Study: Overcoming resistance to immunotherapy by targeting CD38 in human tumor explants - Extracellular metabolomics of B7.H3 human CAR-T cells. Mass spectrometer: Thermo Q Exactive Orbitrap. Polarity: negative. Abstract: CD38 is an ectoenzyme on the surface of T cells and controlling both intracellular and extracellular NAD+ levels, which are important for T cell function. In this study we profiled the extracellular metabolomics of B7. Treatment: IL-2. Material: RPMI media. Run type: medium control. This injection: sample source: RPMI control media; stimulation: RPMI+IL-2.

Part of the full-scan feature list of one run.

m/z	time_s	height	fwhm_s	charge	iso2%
313.238	113	3.5e5	9	-	-
333.206	113	2.2e5	12	-	-
301.642	113	2.0e5	8	-	-
257.048	114	1.8e6	9	1	-
435.251	114	1.4e6	15	1	-
582.341	114	8.8e5	14	-	-
315.253	114	4.2e5	10	-	-
255.630	114	4.0e5	9	-	-
554.310	114	2.3e5	7	-	-
249.149	114	2.2e5	6	-	-
253.144	114	2.1e5	6	-	-
272.124	115	1.4e6	17	-	-
556.325	115	1.3e6	15	1	-
137.940	115	1.3e6	59	-	-
481.235	115	1.1e6	17	-	-
290.996	115	9.8e5	7	-	-
507.056	115	7.8e5	17	-	-
279.629	115	6.2e5	9	-	-
263.005	115	5.3e5	6	-	-
217.034	115	2.8e5	7	-	-
408.223	115	2.5e5	8	-	-
231.033	116	2.3e6	7	-	-
181.054	116	1.9e6	8	-	-
396.087	116	1.0e6	15	-	-
351.184	116	9.1e5	8	-	-
501.215	116	8.6e5	7	-	-
353.233	116	8.3e5	11	-	-
433.235	116	8.0e5	12	-	-
395.066	116	6.3e5	5	-	-
347.107	116	5.7e5	6	-	-
80.965	116	3.8e5	116	-	-
355.249	116	3.7e5	7	-	-
285.206	116	3.1e5	9	-	-
213.022	117	2.2e6	7	-	-
273.132	117	1.0e6	9	-	-
149.009	117	9.0e5	9	-	-
167.037	117	6.4e5	10	-	-
185.118	117	5.5e5	18	-	-
483.168	119	1.9e6	11	-	-
631.252	119	1.2e6	7	-	-
385.074	119	1.2e6	8	-	-
249.032	120	2.1e6	9	-	-
407.220	120	1.6e6	14	-	-
329.233	120	1.3e6	14	-	-
281.560	120	1.2e6	15	-	-
705.147	120	1.1e6	8	-	-
99.986	120	1.0e6	8	-	-
72.998	120	7.7e5	5	-	-
227.038	120	6.5e5	8	-	-
551.062	120	4.9e5	11	-	-
83.274	121	2.2e6	9	-	-
74.005	121	1.7e6	9	-	-
645.268	121	1.6e6	9	-	-
74.246	121	1.6e6	8	-	-
158.028	121	1.1e6	8	-	-
433.047	121	9.2e5	14	-	-
74.245	121	9.1e5	8	-	-
369.068	121	8.8e5	10	-	-
659.284	121	6.9e5	10	-	-
72.277	121	5.1e5	10	-	-
91.740	121	4.2e5	9	-	-
149.043	122	1.9e6	8	-	-
174.038	122	1.7e6	7	-	-
155.107	122	1.2e6	9	-	-
228.126	122	9.0e5	10	-	-
177.092	122	8.5e5	9	-	-
76.002	122	4.3e5	6	-	-
199.006	123	2.0e6	8	-	-
782.408	123	6.7e5	7	-	-
72.999	123	5.9e5	5	-	-
611.031	123	5.0e5	6	-	-
71.991	123	4.8e5	11	-	-
305.096	124	2.3e6	9	-	-
434.018	124	1.1e6	11	-	-
329.648	124	7.9e5	11	-	-
229.017	124	5.7e5	7	-	-
171.102	125	1.5e6	11	-	-
242.175	125	1.4e6	7	-	-
287.085	125	1.2e6	7	-	-
190.033	125	1.2e6	7	-	-
208.043	125	9.5e5	8	-	-
233.092	125	7.6e5	7	-	-
185.097	127	2.0e6	7	-	-
141.092	127	9.4e5	10	-	-
107.036	127	9.2e5	6	-	-
109.040	127	8.3e5	3	-	-
329.093	127	7.5e5	6	-	-
395.066	127	7.0e5	6	-	-
170.073	127	5.4e5	5	-	-
170.118	127	2.5e5	8	-	-
347.243	128	1.3e6	7	1	-
521.104	128	1.1e6	6	1	-
495.125	128	6.9e5	6	-	-
142.100	128	6.4e5	7	-	-
350.089	128	3.3e5	7	-	-
209.129	128	3.2e5	8	-	-
107.050	129	1.8e6	10	1	-
188.006	129	5.5e5	9	-	-
319.227	129	5.4e5	8	-	-
317.211	129	4.2e5	8	-	-
